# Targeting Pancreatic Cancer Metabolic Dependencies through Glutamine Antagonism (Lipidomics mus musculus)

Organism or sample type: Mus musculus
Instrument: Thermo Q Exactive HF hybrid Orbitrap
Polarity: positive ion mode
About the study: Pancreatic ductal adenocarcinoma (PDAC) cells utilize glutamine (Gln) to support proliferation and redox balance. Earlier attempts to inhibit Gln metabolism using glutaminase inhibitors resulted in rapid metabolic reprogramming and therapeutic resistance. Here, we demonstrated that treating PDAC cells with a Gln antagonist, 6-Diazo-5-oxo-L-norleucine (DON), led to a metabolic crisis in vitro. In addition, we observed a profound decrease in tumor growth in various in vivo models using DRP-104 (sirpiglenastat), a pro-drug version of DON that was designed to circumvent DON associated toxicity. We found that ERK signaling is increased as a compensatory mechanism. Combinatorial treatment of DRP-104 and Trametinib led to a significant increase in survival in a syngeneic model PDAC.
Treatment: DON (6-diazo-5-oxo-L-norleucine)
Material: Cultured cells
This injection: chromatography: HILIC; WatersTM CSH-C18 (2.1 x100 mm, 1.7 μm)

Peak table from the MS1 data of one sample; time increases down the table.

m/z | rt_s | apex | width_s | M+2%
867.683 | 1068 | 2.4e4 | 8 | -
877.724 | 1069 | 1.2e5 | 13 | -
828.743 | 1069 | 7.8e4 | 9 | -
942.847 | 1069 | 7.0e4 | 13 | -
956.863 | 1069 | 5.6e4 | 14 | -
869.770 | 1069 | 5.4e4 | 12 | -
910.785 | 1069 | 3.2e4 | 8 | -
479.326 | 1069 | 2.7e4 | 273 | -
951.857 | 1069 | 1.8e4 | 5 | -
893.698 | 1069 | 1.6e4 | 9 | -
882.811 | 1070 | 1.2e5 | 5 | -
1499.408 | 1070 | 1.0e5 | 4 | 94
1541.434 | 1070 | 9.2e4 | 4 | -
908.826 | 1070 | 8.6e4 | 9 | -
909.826 | 1070 | 8.3e4 | 6 | -
923.836 | 1070 | 8.2e4 | 5 | 23
953.755 | 1070 | 7.7e4 | 4 | -
949.851 | 1070 | 5.6e4 | 6 | -
802.728 | 1070 | 4.9e4 | 11 | -
843.754 | 1070 | 3.1e4 | 11 | -
866.758 | 1070 | 3.1e4 | 5 | -
927.740 | 1071 | 6.0e4 | 5 | -
903.740 | 1071 | 4.1e4 | 14 | -
851.769 | 1071 | 3.4e4 | 9 | -
983.882 | 1071 | 1.6e4 | 14 | -
605.455 | 1071 | 1.6e4 | 57 | -
939.811 | 1073 | 1.8e5 | 14 | -
934.842 | 1073 | 2.9e4 | 8 | -
904.774 | 1073 | 2.5e4 | 16 | -
968.863 | 1073 | 2.5e4 | 15 | -
975.867 | 1073 | 1.6e4 | 6 | -
793.738 | 1074 | 1.5e5 | 6 | -
956.805 | 1074 | 3.8e4 | 5 | -
836.805 | 1074 | 3.5e4 | 6 | -
974.815 | 1074 | 2.2e4 | 8 | -
462.361 | 1074 | 1.4e4 | 24 | -
752.712 | 1075 | 2.0e5 | 6 | 15
819.754 | 1075 | 1.7e5 | 11 | -
782.722 | 1075 | 1.2e5 | 9 | 16
839.709 | 1075 | 6.3e4 | 8 | -
507.477 | 1075 | 4.2e4 | 9 | -
822.789 | 1075 | 4.1e4 | 6 | -
865.725 | 1075 | 3.9e4 | 9 | -
903.801 | 1075 | 3.8e4 | 9 | -
862.821 | 1075 | 3.4e4 | 15 | -
813.693 | 1075 | 3.1e4 | 8 | -
481.461 | 1075 | 3.0e4 | 9 | -
848.805 | 1076 | 3.9e4 | 9 | -
783.682 | 1076 | 3.3e4 | 9 | -
904.743 | 1076 | 2.9e4 | 11 | -
533.492 | 1076 | 2.5e4 | 13 | -
816.743 | 1076 | 1.5e4 | 6 | -
950.816 | 1078 | 1.7e5 | 6 | 18
991.843 | 1078 | 9.1e4 | 6 | -
874.820 | 1078 | 2.4e4 | 5 | -
804.743 | 1079 | 1.7e5 | 15 | -
965.827 | 1079 | 1.6e5 | 6 | -
947.816 | 1079 | 1.6e5 | 8 | -
886.785 | 1079 | 1.2e5 | 11 | -
845.769 | 1079 | 1.2e5 | 14 | -
1574.426 | 1079 | 8.6e4 | 4 | -
929.755 | 1079 | 4.4e4 | 6 | -
809.699 | 1079 | 2.2e4 | 15 | -
842.758 | 1079 | 2.1e4 | 6 | -
982.878 | 1079 | 2.0e4 | 13 | -
808.651 | 1079 | 1.9e4 | 41 | -
906.789 | 1080 | 2.1e5 | 8 | -
895.785 | 1080 | 1.7e5 | 5 | -
719.573 | 1080 | 8.2e4 | 5 | -
885.729 | 1080 | 6.6e4 | 6 | -
950.852 | 1080 | 5.0e4 | 7 | -
964.868 | 1080 | 4.3e4 | 5 | -
859.714 | 1080 | 3.2e4 | 6 | -
911.745 | 1080 | 3.0e4 | 6 | -
362.899 | 1080 | 1.7e4 | 56 | -
393.839 | 1080 | 1.6e4 | 37 | -
973.831 | 1081 | 5.0e4 | 10 | -
888.836 | 1081 | 2.6e4 | 15 | -
560.949 | 1081 | 2.2e4 | 55 | -
869.817 | 1083 | 2.2e5 | 6 | -
570.546 | 1083 | 1.8e5 | 6 | -
938.701 | 1083 | 6.6e4 | 6 | -
932.805 | 1083 | 5.1e4 | 10 | -
470.420 | 1083 | 3.0e4 | 35 | -
954.833 | 1083 | 2.4e4 | 18 | -
526.431 | 1083 | 2.1e4 | 33 | -
666.687 | 1083 | 2.1e4 | 29 | -
407.210 | 1083 | 1.9e4 | 85 | -
414.230 | 1083 | 1.7e4 | 109 | -
478.177 | 1083 | 1.6e4 | 6 | -
431.178 | 1083 | 1.5e4 | 143 | -
384.222 | 1085 | 1.0e5 | 296 | -
866.816 | 1085 | 9.7e4 | 6 | -
880.831 | 1085 | 9.2e4 | 6 | -
549.487 | 1085 | 8.6e4 | 6 | -
792.743 | 1085 | 8.5e4 | 9 | -
869.699 | 1085 | 7.0e4 | 6 | -
766.727 | 1085 | 6.7e4 | 6 | -
912.800 | 1085 | 6.1e4 | 11 | -
575.502 | 1085 | 5.9e4 | 6 | -
